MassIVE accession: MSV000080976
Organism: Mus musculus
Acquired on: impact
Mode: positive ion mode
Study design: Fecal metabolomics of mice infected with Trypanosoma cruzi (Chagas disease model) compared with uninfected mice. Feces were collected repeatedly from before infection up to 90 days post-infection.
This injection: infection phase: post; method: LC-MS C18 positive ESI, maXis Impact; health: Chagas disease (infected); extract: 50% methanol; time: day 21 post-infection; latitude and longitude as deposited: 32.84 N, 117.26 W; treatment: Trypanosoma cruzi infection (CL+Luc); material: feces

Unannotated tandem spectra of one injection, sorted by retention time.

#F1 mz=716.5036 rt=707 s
peaks:
- [117.097, 0.432]
- [175.138, 0.213]
- [215.148, 0.220]
- [409.270, 0.253]
- [409.769, 0.244]
- [447.294, 0.274]
- [467.306, 0.321]
- [496.331, 0.303]
- [525.351, 0.237]
- [583.394, 0.224]
- [696.228, 0.211]
- [714.486, 0.500]
- [714.731, 1.000]
- [714.980, 0.861]

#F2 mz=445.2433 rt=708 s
peaks:
- [90.982, 0.101]
- [158.972, 0.063]
- [176.071, 0.066]
- [399.238, 0.208]
- [443.295, 0.178]
- [443.337, 0.274]
- [445.242, 1.000]

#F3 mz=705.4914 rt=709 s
peaks:
- [117.096, 0.104]
- [158.968, 0.267]
- [216.922, 0.107]
- [226.955, 0.837]
- [409.271, 0.157]
- [432.276, 0.146]
- [447.282, 0.129]
- [467.309, 0.129]
- [496.334, 0.117]
- [525.349, 0.143]
- [670.453, 0.108]
- [703.471, 0.628]
- [703.722, 1.000]
- [703.968, 0.736]

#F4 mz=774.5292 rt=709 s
peaks:
- [117.095, 0.073]
- [158.969, 0.040]
- [226.954, 0.110]
- [366.235, 0.051]
- [389.252, 0.045]
- [409.267, 0.056]
- [447.305, 0.041]
- [453.295, 0.043]
- [482.315, 0.049]
- [511.340, 0.042]
- [725.496, 0.062]
- [725.832, 0.084]
- [754.256, 0.044]
- [774.533, 1.000]

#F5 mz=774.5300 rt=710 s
peaks:
- [117.097, 0.059]
- [172.112, 0.050]
- [226.958, 0.164]
- [409.266, 0.079]
- [419.258, 0.052]
- [424.277, 0.056]
- [447.291, 0.068]
- [453.294, 0.051]
- [496.333, 0.100]
- [511.338, 0.054]
- [540.367, 0.054]
- [725.835, 0.099]
- [726.165, 0.062]
- [774.531, 1.000]

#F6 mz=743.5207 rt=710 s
peaks:
- [87.051, 0.136]
- [117.097, 0.118]
- [175.139, 0.105]
- [203.133, 0.167]
- [447.298, 0.100]
- [725.500, 0.295]
- [725.836, 0.326]
- [740.174, 0.693]
- [740.253, 0.130]
- [740.505, 1.000]
- [740.844, 0.646]
- [741.180, 0.304]
- [741.518, 0.110]
- [743.511, 0.118]

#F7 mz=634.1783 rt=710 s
peaks:
- [87.049, 0.051]
- [90.984, 0.137]
- [158.968, 0.334]
- [226.956, 1.000]
- [410.266, 0.055]
- [438.312, 0.054]
- [467.307, 0.087]
- [496.327, 0.054]
- [525.857, 0.071]
- [583.395, 0.055]
- [621.409, 0.062]
- [631.401, 0.217]
- [632.407, 0.170]
- [634.175, 0.962]

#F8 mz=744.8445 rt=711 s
peaks:
- [87.051, 0.120]
- [117.097, 0.088]
- [371.243, 0.060]
- [438.295, 0.097]
- [496.333, 0.069]
- [621.417, 0.055]
- [725.498, 0.192]
- [725.834, 0.187]
- [726.169, 0.144]
- [726.504, 0.073]
- [741.184, 0.108]
- [743.010, 0.092]
- [743.252, 0.146]
- [744.841, 1.000]

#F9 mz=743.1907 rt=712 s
peaks:
- [87.050, 0.165]
- [380.248, 0.176]
- [438.291, 0.169]
- [467.310, 0.200]
- [621.426, 0.151]
- [725.498, 0.279]
- [725.830, 0.191]
- [726.165, 0.127]
- [737.504, 0.161]
- [740.178, 0.579]
- [740.511, 1.000]
- [740.845, 0.571]
- [741.174, 0.319]
- [741.507, 0.141]

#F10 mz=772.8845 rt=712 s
peaks:
- [158.970, 0.276]
- [226.954, 1.000]
- [294.941, 0.185]
- [362.926, 0.279]
- [453.288, 0.176]
- [453.796, 0.203]
- [482.819, 0.192]
- [505.342, 0.167]
- [511.342, 0.186]
- [547.367, 0.166]
- [554.378, 0.205]
- [569.385, 0.249]
- [725.506, 0.299]
- [767.511, 0.211]

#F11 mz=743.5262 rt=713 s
peaks:
- [117.097, 0.416]
- [175.137, 0.316]
- [233.179, 0.298]
- [438.289, 0.377]
- [447.295, 0.338]
- [467.310, 0.373]
- [467.813, 0.341]
- [496.334, 0.444]
- [725.494, 0.478]
- [726.164, 0.428]
- [740.175, 0.543]
- [740.509, 1.000]
- [740.839, 0.688]
- [741.180, 0.320]

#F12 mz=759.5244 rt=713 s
peaks:
- [117.096, 0.059]
- [226.957, 0.133]
- [375.238, 0.060]
- [431.282, 0.067]
- [438.294, 0.069]
- [447.293, 0.104]
- [460.303, 0.081]
- [491.323, 0.075]
- [496.342, 0.076]
- [525.349, 0.068]
- [621.419, 0.062]
- [756.492, 0.159]
- [757.001, 0.122]
- [759.523, 1.000]

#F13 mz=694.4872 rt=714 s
peaks:
- [216.924, 0.108]
- [226.954, 0.226]
- [244.171, 0.086]
- [409.264, 0.095]
- [438.290, 0.094]
- [467.807, 0.092]
- [497.323, 0.081]
- [526.351, 0.120]
- [583.390, 0.091]
- [681.456, 0.154]
- [691.454, 0.156]
- [692.464, 0.688]
- [692.715, 1.000]
- [692.969, 0.911]

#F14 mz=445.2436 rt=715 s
peaks:
- [90.982, 0.109]
- [158.969, 0.081]
- [175.042, 0.052]
- [176.069, 0.093]
- [399.235, 0.375]
- [400.242, 0.067]
- [443.301, 0.216]
- [443.334, 0.310]
- [445.241, 1.000]

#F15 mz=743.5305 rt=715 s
peaks:
- [87.050, 0.723]
- [175.136, 0.572]
- [215.150, 0.552]
- [389.254, 0.668]
- [409.269, 0.556]
- [438.290, 0.771]
- [447.291, 0.791]
- [467.313, 0.773]
- [496.336, 0.619]
- [725.495, 0.531]
- [725.831, 0.894]
- [740.179, 0.812]
- [740.508, 1.000]
- [740.846, 0.612]

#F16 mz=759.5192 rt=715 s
peaks:
- [117.096, 0.075]
- [226.955, 0.098]
- [402.265, 0.053]
- [409.780, 0.056]
- [431.281, 0.066]
- [438.287, 0.105]
- [460.306, 0.082]
- [467.814, 0.073]
- [489.323, 0.089]
- [737.510, 0.071]
- [756.491, 0.127]
- [756.994, 0.121]
- [757.503, 0.090]
- [759.523, 1.000]

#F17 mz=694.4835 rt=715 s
peaks:
- [117.095, 0.109]
- [216.926, 0.091]
- [226.956, 0.244]
- [468.305, 0.091]
- [496.330, 0.147]
- [525.353, 0.107]
- [525.857, 0.114]
- [679.456, 0.092]
- [681.457, 0.155]
- [681.712, 0.109]
- [691.467, 0.190]
- [692.463, 0.573]
- [692.715, 1.000]
- [692.968, 0.634]

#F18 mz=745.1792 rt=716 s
peaks:
- [117.096, 0.081]
- [389.250, 0.071]
- [409.269, 0.093]
- [438.290, 0.087]
- [438.794, 0.050]
- [467.311, 0.077]
- [496.331, 0.060]
- [505.337, 0.057]
- [679.464, 0.050]
- [725.492, 0.051]
- [743.001, 0.066]
- [743.259, 0.114]
- [743.504, 0.088]
- [745.179, 1.000]

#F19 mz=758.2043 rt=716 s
peaks:
- [117.095, 0.264]
- [226.955, 0.273]
- [380.244, 0.320]
- [431.285, 0.240]
- [438.289, 0.255]
- [467.313, 0.462]
- [496.332, 0.259]
- [505.331, 0.276]
- [525.346, 0.262]
- [563.375, 0.299]
- [754.515, 0.372]
- [754.760, 0.270]
- [755.016, 0.333]
- [756.494, 1.000]

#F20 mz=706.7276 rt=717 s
peaks:
- [226.955, 0.157]
- [431.284, 0.101]
- [438.289, 0.129]
- [467.316, 0.105]
- [497.316, 0.101]
- [635.419, 0.124]
- [692.459, 0.170]
- [703.472, 0.247]
- [703.721, 0.430]
- [703.976, 0.418]
- [704.217, 0.186]
- [704.471, 0.251]
- [704.976, 0.138]
- [706.732, 1.000]

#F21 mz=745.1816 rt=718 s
peaks:
- [409.271, 0.104]
- [438.290, 0.086]
- [447.291, 0.069]
- [467.312, 0.093]
- [496.835, 0.054]
- [505.334, 0.056]
- [525.349, 0.080]
- [563.375, 0.062]
- [621.417, 0.065]
- [679.459, 0.050]
- [737.506, 0.074]
- [743.260, 0.078]
- [743.510, 0.097]
- [745.181, 1.000]

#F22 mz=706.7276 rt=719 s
peaks:
- [226.958, 0.204]
- [371.242, 0.090]
- [409.273, 0.097]
- [461.298, 0.080]
- [670.701, 0.076]
- [692.714, 0.079]
- [692.965, 0.124]
- [703.470, 0.117]
- [703.725, 0.364]
- [703.973, 0.242]
- [704.226, 0.087]
- [704.470, 0.310]
- [704.978, 0.122]
- [706.730, 1.000]

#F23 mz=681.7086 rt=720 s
peaks:
- [108.090, 0.075]
- [117.098, 0.105]
- [133.091, 0.087]
- [226.954, 0.114]
- [409.267, 0.077]
- [438.288, 0.101]
- [447.290, 0.091]
- [467.313, 0.075]
- [525.352, 0.110]
- [525.858, 0.111]
- [576.385, 0.072]
- [678.417, 0.132]
- [679.457, 0.108]
- [681.711, 1.000]

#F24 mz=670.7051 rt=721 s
peaks:
- [87.050, 0.073]
- [226.956, 0.080]
- [389.250, 0.097]
- [409.268, 0.094]
- [425.948, 0.076]
- [446.291, 0.066]
- [453.298, 0.079]
- [496.325, 0.105]
- [511.327, 0.079]
- [525.358, 0.076]
- [554.366, 0.115]
- [667.111, 0.082]
- [667.450, 0.088]
- [670.700, 1.000]

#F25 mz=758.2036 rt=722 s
peaks:
- [87.050, 0.471]
- [117.096, 0.531]
- [216.926, 0.420]
- [226.955, 1.000]
- [402.261, 0.427]
- [431.284, 0.378]
- [438.289, 0.438]
- [447.295, 0.392]
- [489.321, 0.487]
- [679.465, 0.415]
- [723.481, 0.494]
- [754.514, 0.923]
- [754.762, 0.445]
- [756.499, 0.907]

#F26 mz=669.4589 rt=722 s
peaks:
- [90.983, 0.375]
- [108.088, 0.203]
- [117.097, 0.187]
- [157.128, 0.242]
- [158.968, 0.760]
- [175.136, 0.253]
- [226.956, 1.000]
- [366.238, 0.188]
- [447.295, 0.235]
- [467.306, 0.236]
- [598.399, 0.312]
- [666.775, 0.296]
- [667.109, 0.639]
- [667.435, 0.434]

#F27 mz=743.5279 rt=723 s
peaks:
- [117.096, 0.580]
- [380.249, 0.488]
- [389.254, 0.531]
- [409.268, 0.744]
- [438.290, 1.000]
- [447.293, 0.598]
- [467.310, 0.746]
- [467.814, 0.532]
- [496.331, 0.802]
- [505.337, 0.545]
- [563.376, 0.625]
- [621.416, 0.455]
- [679.466, 0.722]
- [737.502, 0.534]

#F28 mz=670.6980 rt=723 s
peaks:
- [87.050, 0.066]
- [157.128, 0.057]
- [158.968, 0.072]
- [226.958, 0.060]
- [389.245, 0.089]
- [424.276, 0.064]
- [429.291, 0.058]
- [431.277, 0.055]
- [496.332, 0.058]
- [525.345, 0.065]
- [526.352, 0.053]
- [583.387, 0.053]
- [667.777, 0.053]
- [670.701, 1.000]

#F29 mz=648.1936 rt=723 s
peaks:
- [216.926, 0.105]
- [226.954, 0.247]
- [409.263, 0.074]
- [431.284, 0.151]
- [438.281, 0.077]
- [447.289, 0.076]
- [467.312, 0.105]
- [577.393, 0.080]
- [644.936, 0.160]
- [645.191, 0.217]
- [645.438, 0.157]
- [645.665, 0.097]
- [646.432, 0.259]
- [648.196, 1.000]

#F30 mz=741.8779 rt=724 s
peaks:
- [117.096, 0.580]
- [175.138, 0.477]
- [380.247, 0.700]
- [389.254, 0.531]
- [409.266, 0.625]
- [438.292, 1.000]
- [447.294, 0.518]
- [467.309, 0.892]
- [496.330, 0.857]
- [505.335, 0.481]
- [525.355, 0.545]
- [621.418, 0.644]
- [679.461, 0.483]
- [737.504, 0.718]
